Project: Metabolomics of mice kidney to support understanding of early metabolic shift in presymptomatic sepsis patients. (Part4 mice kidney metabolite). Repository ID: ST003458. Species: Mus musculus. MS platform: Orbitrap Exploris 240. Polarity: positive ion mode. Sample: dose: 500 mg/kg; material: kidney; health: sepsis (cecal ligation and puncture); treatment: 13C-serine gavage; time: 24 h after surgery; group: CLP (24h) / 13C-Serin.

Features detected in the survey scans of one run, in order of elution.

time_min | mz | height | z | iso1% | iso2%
2.34 | 249.983 | 8.1e5 | 1 | 7 | 7
2.34 | 102.055 | 5.8e5 | 1 | 4 | -
2.34 | 352.021 | 4.8e5 | - | - | -
2.34 | 555.999 | 4.4e5 | 2 | 42 | -
2.37 | 278.153 | 6.0e5 | 1 | 14 | -
2.41 | 89.964 | 5.9e5 | - | - | -
2.46 | 117.958 | 1.3e6 | - | - | -
2.46 | 69.045 | 4.2e5 | - | - | -
2.49 | 145.049 | 7.4e5 | 1 | 7 | -
2.50 | 90.055 | 5.3e5 | 1 | 4 | -
2.52 | 113.034 | 6.3e5 | 1 | 4 | 4
2.54 | 276.101 | 7.8e5 | 1 | 11 | 4
2.57 | 69.045 | 4.3e5 | - | - | -
2.58 | 276.167 | 6.7e5 | 1 | 10 | -
2.58 | 120.065 | 4.5e5 | - | - | -
2.61 | 117.959 | 1.5e6 | - | - | -
2.61 | 89.964 | 6.1e5 | - | - | -
2.62 | 120.065 | 1.6e6 | 1 | 4 | -
2.62 | 200.103 | 1.1e6 | 1 | 9 | 2
2.62 | 173.092 | 1.0e6 | 1 | 7 | -
2.63 | 84.044 | 3.0e6 | 1 | 5 | -
2.63 | 218.114 | 1.4e6 | 1 | 9 | 2
2.63 | 201.087 | 9.8e5 | 1 | 9 | 2
2.64 | 259.092 | 5.2e5 | 1 | 15 | -
2.65 | 286.140 | 7.4e5 | 1 | 12 | -
2.69 | 306.159 | 1.3e6 | 1 | 12 | 4
2.73 | 304.162 | 4.4e5 | 1 | 14 | -
2.82 | 124.039 | 6.7e5 | 1 | 7 | -
2.84 | 309.138 | 1.3e6 | 1 | 16 | 5
2.84 | 188.074 | 7.2e5 | 1 | 9 | 4
2.86 | 133.049 | 2.3e6 | 1 | 6 | -
2.87 | 187.058 | 2.9e6 | 1 | 7 | 1
2.87 | 150.076 | 1.8e6 | 1 | 7 | -
2.87 | 115.039 | 7.2e5 | 1 | 7 | -
2.87 | 85.028 | 5.5e5 | 1 | 6 | -
2.90 | 248.124 | 5.8e5 | 1 | 11 | 2
2.96 | 310.176 | 5.1e5 | 1 | 17 | -
2.99 | 215.648 | 4.0e5 | 2 | 17 | -
3.01 | 117.959 | 1.6e6 | - | - | -
3.02 | 262.140 | 6.3e5 | 1 | 11 | -
3.07 | 72.081 | 1.1e6 | 1 | 5 | -
3.11 | 72.081 | 1.3e6 | 1 | 4 | -
3.13 | 204.087 | 7.3e5 | 1 | 11 | -
3.14 | 349.208 | 7.6e5 | 1 | 15 | 3
3.16 | 117.959 | 1.4e6 | - | - | -
3.18 | 212.113 | 9.9e5 | 1 | 9 | 2
3.18 | 217.068 | 6.7e5 | 1 | 10 | -
3.18 | 163.060 | 6.6e5 | 1 | 9 | -
3.29 | 69.045 | 4.4e5 | - | - | -
3.32 | 191.103 | 1.1e6 | 1 | 8 | 1
3.36 | 117.959 | 1.5e6 | - | - | -
3.36 | 278.117 | 6.1e5 | 1 | 10 | 4
3.38 | 112.050 | 6.8e5 | 1 | 4 | -
3.38 | 244.093 | 4.0e5 | 1 | 10 | -
3.39 | 251.106 | 6.7e5 | 1 | 10 | 5
3.44 | 80.049 | 4.6e5 | - | - | -
3.48 | 89.964 | 7.8e5 | - | - | -
3.48 | 135.969 | 3.9e5 | - | - | -
3.49 | 117.959 | 1.5e6 | - | - | -
3.50 | 389.214 | 5.2e5 | 1 | 16 | 2
3.51 | 246.145 | 9.2e5 | 1 | 11 | -
3.55 | 201.087 | 6.7e5 | 1 | 11 | -
3.56 | 72.081 | 6.9e5 | 1 | 4 | -
3.56 | 205.118 | 4.1e5 | 1 | 10 | -
3.58 | 175.108 | 2.1e6 | 1 | 8 | 1
3.63 | 221.113 | 5.7e5 | - | - | -
3.69 | 89.964 | 8.1e5 | - | - | -
3.69 | 135.969 | 4.0e5 | - | - | -
3.70 | 136.062 | 1.7e6 | 1 | 6 | -
3.72 | 317.193 | 4.5e5 | 1 | 15 | -
3.75 | 117.959 | 1.5e6 | - | - | -
3.80 | 246.145 | 2.8e6 | 1 | 10 | 1
3.80 | 208.653 | 9.5e5 | 2 | 21 | -
3.82 | 416.298 | 6.3e5 | 1 | 21 | 3
3.84 | 69.070 | 6.9e5 | 1 | 5 | -
3.85 | 87.100 | 1.1e6 | 1 | 2 | -
3.85 | 232.027 | 9.5e5 | 1 | 7 | 8
3.85 | 448.210 | 5.8e5 | 1 | 23 | 5
3.85 | 317.116 | 4.8e5 | 1 | 13 | 14
3.86 | 447.203 | 5.2e5 | - | - | -
3.86 | 116.107 | 4.9e5 | 1 | 7 | -
3.87 | 69.070 | 6.9e5 | 1 | 5 | -
3.89 | 247.140 | 6.1e5 | 1 | 11 | -
3.93 | 218.139 | 1.5e6 | 1 | 11 | -
3.96 | 117.959 | 1.4e6 | - | - | -
3.98 | 89.964 | 7.5e5 | - | - | -
4.01 | 290.182 | 5.8e5 | 1 | 11 | -
4.01 | 143.168 | 5.6e5 | - | - | -
4.03 | 242.089 | 6.0e5 | 1 | 7 | 10
4.04 | 189.123 | 2.1e6 | 1 | 9 | -
4.05 | 141.158 | 2.4e6 | - | - | -
4.05 | 95.153 | 1.3e6 | 1 | 4 | 2
4.07 | 191.103 | 9.9e5 | 1 | 8 | -
4.11 | 118.086 | 1.2e6 | - | - | -
4.13 | 150.055 | 1.8e6 | 1 | 10 | -
4.13 | 168.065 | 1.6e6 | 1 | 9 | -
4.13 | 69.045 | 4.7e5 | - | - | -
4.18 | 89.964 | 4.9e5 | - | - | -
4.19 | 87.100 | 2.1e6 | 1 | 3 | -
4.19 | 232.027 | 1.9e6 | - | - | -
4.20 | 448.210 | 1.6e6 | 1 | 20 | 5
4.20 | 363.121 | 7.5e5 | 1 | 15 | -
4.20 | 502.130 | 4.9e5 | 2 | 52 | -
4.20 | 894.407 | 4.9e5 | 1 | 47 | 20
4.20 | 475.170 | 3.9e5 | 2 | 48 | -
4.21 | 317.116 | 1.3e6 | 1 | 12 | 20
4.21 | 578.297 | 6.6e5 | 1 | 30 | 8
4.21 | 763.312 | 5.4e5 | - | - | -
4.21 | 764.318 | 4.9e5 | 1 | 38 | 19
4.21 | 474.667 | 3.9e5 | 1 | 48 | 12
4.22 | 80.049 | 1.2e6 | - | - | -
4.23 | 345.225 | 1.1e6 | 1 | 15 | -
4.23 | 447.202 | 9.2e5 | - | - | -
4.23 | 317.182 | 4.1e5 | 1 | 18 | -
4.25 | 222.112 | 2.3e6 | 1 | 14 | -
4.25 | 221.095 | 5.7e5 | 1 | 11 | 6
4.25 | 237.090 | 5.0e5 | 1 | 8 | -
4.26 | 367.144 | 2.1e6 | 1 | 20 | -
4.28 | 143.081 | 6.0e5 | - | - | -
4.29 | 268.140 | 1.8e6 | 1 | 13 | -
4.29 | 90.055 | 9.0e5 | - | - | -
4.29 | 118.086 | 8.8e5 | - | - | -
4.29 | 343.161 | 5.8e5 | 1 | 12 | -
4.29 | 69.045 | 3.9e5 | - | - | -
4.29 | 269.161 | 3.8e5 | 1 | 14 | -
4.30 | 411.899 | 5.2e5 | 3 | 68 | -
4.30 | 355.173 | 4.6e5 | 1 | 16 | -
4.31 | 80.049 | 2.6e6 | 1 | 6 | -
4.31 | 138.043 | 1.3e6 | 1 | 7 | -
4.31 | 175.002 | 7.9e5 | - | - | -
4.31 | 522.327 | 7.7e5 | 2 | 45 | -
4.31 | 254.150 | 5.9e5 | - | - | -
4.31 | 236.971 | 5.0e5 | - | - | -
4.31 | 132.065 | 5.0e5 | - | - | -
4.32 | 208.640 | 7.7e5 | 2 | 18 | -
4.32 | 331.209 | 4.9e5 | - | - | -
4.33 | 255.481 | 8.8e5 | 3 | 34 | -
4.34 | 243.145 | 8.5e5 | - | - | -
4.36 | 463.234 | 5.1e5 | - | - | -
4.37 | 118.086 | 9.5e5 | - | - | -
4.38 | 317.193 | 1.1e6 | - | - | -
4.38 | 345.250 | 9.8e5 | - | - | -
4.38 | 287.687 | 5.6e5 | 2 | 25 | -
4.38 | 354.115 | 4.7e5 | - | - | -
4.39 | 117.959 | 1.2e6 | - | - | -
4.39 | 189.073 | 6.5e5 | 1 | 6 | -
4.39 | 152.107 | 5.1e5 | 1 | 9 | -
4.39 | 167.091 | 4.4e5 | - | - | -
4.39 | 146.118 | 4.2e5 | - | - | -
4.39 | 69.045 | 4.0e5 | - | - | -
4.40 | 262.129 | 1.6e6 | 1 | 12 | -
4.40 | 226.082 | 1.5e6 | - | - | -
4.40 | 445.720 | 9.1e5 | 2 | 42 | -
4.40 | 347.664 | 7.6e5 | 2 | 41 | -
4.40 | 206.048 | 7.5e5 | 1 | 12 | -
4.40 | 139.050 | 4.9e5 | - | - | -
4.40 | 200.128 | 4.2e5 | - | - | -
4.40 | 89.964 | 3.8e5 | - | - | -
4.42 | 246.145 | 2.9e6 | 1 | 10 | -
4.42 | 317.218 | 2.3e6 | 1 | 15 | -
4.42 | 403.230 | 1.9e6 | - | - | -
4.42 | 329.722 | 1.3e6 | - | - | -
4.42 | 112.050 | 1.1e6 | - | - | -
4.42 | 228.134 | 1.1e6 | - | - | -
4.42 | 229.118 | 8.1e5 | - | - | -
4.42 | 247.075 | 7.1e5 | - | - | -
4.42 | 347.229 | 6.4e5 | 1 | 17 | -
4.42 | 355.173 | 5.0e5 | - | - | -
4.43 | 217.118 | 2.1e6 | 1 | 11 | -
4.43 | 123.044 | 2.0e6 | - | - | -
4.43 | 147.044 | 1.7e6 | 1 | 9 | -
4.43 | 269.113 | 1.2e6 | - | - | -
4.43 | 318.120 | 1.2e6 | 1 | 16 | -
4.43 | 201.123 | 9.2e5 | 1 | 11 | -
4.43 | 119.049 | 8.9e5 | - | - | -
4.43 | 286.083 | 7.5e5 | - | - | -
4.43 | 227.103 | 7.0e5 | 1 | 12 | -
4.43 | 241.116 | 6.5e5 | - | - | -
4.43 | 204.063 | 5.6e5 | 1 | 9 | -
4.43 | 424.220 | 4.8e5 | - | - | -
4.43 | 265.674 | 4.3e5 | - | - | -
4.44 | 584.294 | 1.9e6 | 1 | 32 | -
4.44 | 80.049 | 1.8e6 | - | - | -
4.44 | 282.006 | 8.0e5 | 1 | 12 | 8
4.44 | 289.151 | 7.5e5 | - | - | -
4.44 | 390.235 | 7.4e5 | - | - | -
4.44 | 319.161 | 6.3e5 | - | - | -
4.44 | 388.256 | 4.8e5 | - | - | -
4.45 | 205.118 | 2.1e6 | 1 | 9 | -
4.45 | 187.108 | 1.3e6 | - | - | -
4.45 | 372.213 | 5.7e5 | - | - | -
4.45 | 383.204 | 4.8e5 | - | - | -
4.45 | 134.081 | 4.7e5 | - | - | -
4.45 | 491.905 | 4.1e5 | - | - | -
4.46 | 207.080 | 1.7e6 | - | - | -
4.46 | 244.171 | 4.8e5 | 2 | 28 | -
4.47 | 158.154 | 2.4e6 | 1 | 8 | -
4.47 | 258.181 | 1.6e6 | - | - | -
4.47 | 104.053 | 1.1e6 | - | - | -
4.47 | 233.113 | 9.4e5 | 1 | 11 | -
